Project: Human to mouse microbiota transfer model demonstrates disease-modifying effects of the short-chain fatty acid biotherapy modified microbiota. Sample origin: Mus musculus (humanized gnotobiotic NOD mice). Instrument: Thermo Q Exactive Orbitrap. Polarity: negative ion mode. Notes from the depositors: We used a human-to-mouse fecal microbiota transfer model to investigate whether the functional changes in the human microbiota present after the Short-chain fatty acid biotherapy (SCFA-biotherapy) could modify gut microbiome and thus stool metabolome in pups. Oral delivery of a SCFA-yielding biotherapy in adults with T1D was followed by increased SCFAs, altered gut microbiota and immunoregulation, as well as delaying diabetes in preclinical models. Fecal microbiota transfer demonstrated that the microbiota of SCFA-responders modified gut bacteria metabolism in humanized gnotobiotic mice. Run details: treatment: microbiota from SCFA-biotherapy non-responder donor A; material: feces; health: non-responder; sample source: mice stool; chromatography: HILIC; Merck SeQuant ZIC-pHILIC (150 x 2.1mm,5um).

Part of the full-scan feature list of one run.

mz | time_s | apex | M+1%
451.3285 | 1407 | 3.9e5 | -
173.0888 | 1408 | 3.7e5 | -
195.0861 | 1409 | 1.8e6 | 8
369.1985 | 1409 | 1.0e6 | 15
174.1010 | 1409 | 5.4e5 | -
371.2185 | 1409 | 5.3e5 | -
212.0351 | 1409 | 3.4e5 | -
183.1125 | 1410 | 4.7e5 | -
385.1624 | 1410 | 4.6e5 | 14
229.0616 | 1411 | 1.6e6 | -
178.0595 | 1411 | 4.5e5 | -
156.0776 | 1411 | 4.3e5 | -
514.3243 | 1411 | 3.9e5 | -
257.0865 | 1411 | 3.6e5 | -
295.0331 | 1412 | 3.4e5 | 11
121.0407 | 1443 | 5.0e5 | 7
164.9393 | 1563 | 3.9e5 | -
148.9618 | 1580 | 3.9e5 | -
256.8904 | 1589 | 4.0e5 | -
190.9186 | 1592 | 4.0e5 | -
156.9431 | 1595 | 1.7e6 | -
134.9611 | 1596 | 5.3e5 | -
222.9148 | 1612 | 6.0e5 | -
146.9659 | 1625 | 1.2e6 | -
167.9316 | 1625 | 6.7e5 | -
96.9697 | 1628 | 2.0e6 | -
98.9667 | 1628 | 7.1e5 | -
293.1758 | 1629 | 2.4e6 | 20
235.9535 | 1629 | 1.8e6 | -
208.9345 | 1629 | 1.3e6 | -
236.1053 | 1629 | 6.6e5 | 18
313.9309 | 1629 | 5.8e5 | 16
210.9314 | 1629 | 5.4e5 | -
286.9117 | 1629 | 3.6e5 | -
256.9192 | 1630 | 2.8e6 | -
258.9160 | 1630 | 1.2e6 | 9
334.8965 | 1630 | 1.1e6 | 16
154.9472 | 1630 | 6.0e5 | -
98.0246 | 1630 | 5.3e5 | -
113.0355 | 1630 | 4.6e5 | -
166.9836 | 1630 | 4.6e5 | -
232.9245 | 1630 | 4.2e5 | -
111.0199 | 1630 | 3.7e5 | -
112.9855 | 1630 | 3.5e5 | -
107.0250 | 1630 | 3.4e5 | -
172.9578 | 1631 | 1.7e6 | -
95.9801 | 1631 | 1.7e6 | 14
136.0515 | 1631 | 6.1e5 | 8
125.0355 | 1631 | 4.3e5 | -
121.0294 | 1631 | 3.5e5 | 12
254.8819 | 1632 | 6.6e5 | -
122.0359 | 1632 | 6.5e5 | 7
252.8840 | 1632 | 6.1e5 | -
109.0406 | 1633 | 9.8e5 | -
276.9315 | 1633 | 3.8e5 | -
92.0253 | 1634 | 3.5e5 | -
97.0406 | 1634 | 3.5e5 | -
106.0409 | 1637 | 1.9e6 | 5
148.0515 | 1637 | 5.1e5 | -
199.1702 | 1638 | 2.2e6 | 12
533.2525 | 1641 | 4.2e5 | -
94.9928 | 1642 | 5.6e5 | -
267.0255 | 1643 | 3.7e5 | -
204.3334 | 1644 | 1.5e6 | -
307.0041 | 1645 | 6.0e5 | 40
220.1467 | 1645 | 5.5e5 | -
495.3225 | 1645 | 4.4e5 | -
276.1966 | 1645 | 3.9e5 | -
236.1259 | 1645 | 3.8e5 | -
221.1546 | 1646 | 2.0e6 | 17
288.1563 | 1646 | 4.4e5 | -
204.6678 | 1646 | 4.4e5 | -
254.0082 | 1647 | 5.8e5 | -
213.0313 | 1647 | 3.4e5 | 28
235.1212 | 1648 | 2.0e6 | -
235.1702 | 1649 | 1.0e6 | 21
515.3278 | 1650 | 2.8e6 | 20
741.5008 | 1650 | 1.1e6 | -
292.1917 | 1650 | 1.0e6 | 22
228.2047 | 1651 | 1.6e6 | 11
237.1241 | 1651 | 7.6e5 | -
507.0269 | 1651 | 7.1e5 | 27
381.2029 | 1651 | 5.8e5 | -
250.1447 | 1651 | 5.8e5 | -
265.1476 | 1652 | 7.1e5 | 21
233.1545 | 1653 | 4.4e5 | -
473.3104 | 1654 | 6.6e5 | -
761.4771 | 1654 | 4.4e5 | -
205.1596 | 1655 | 1.2e6 | 16
487.3053 | 1656 | 3.1e6 | -
489.3029 | 1656 | 1.2e6 | -
679.5021 | 1656 | 6.0e5 | -
488.3085 | 1659 | 8.7e5 | -
334.8959 | 1682 | 3.5e5 | -
535.2884 | 1686 | 1.4e6 | 28
106.0409 | 1689 | 7.8e5 | -
713.4731 | 1694 | 3.5e5 | -
531.2547 | 1698 | 3.5e5 | -
288.1563 | 1701 | 3.8e5 | -
533.2527 | 1701 | 3.7e5 | 31
143.4707 | 1701 | 3.5e5 | -
507.0267 | 1704 | 5.4e5 | 26
307.0040 | 1704 | 5.3e5 | 24
204.3334 | 1704 | 1.0e6 | 30
254.0082 | 1705 | 4.8e5 | 18
150.0018 | 1720 | 1.3e6 | -
106.0409 | 1727 | 1.1e6 | -
146.9658 | 1741 | 1.5e6 | -
106.0409 | 1800 | 1.8e6 | 6
109.0406 | 1800 | 3.4e5 | -
106.0409 | 1808 | 1.8e6 | 5
106.0410 | 1896 | 1.1e6 | 5
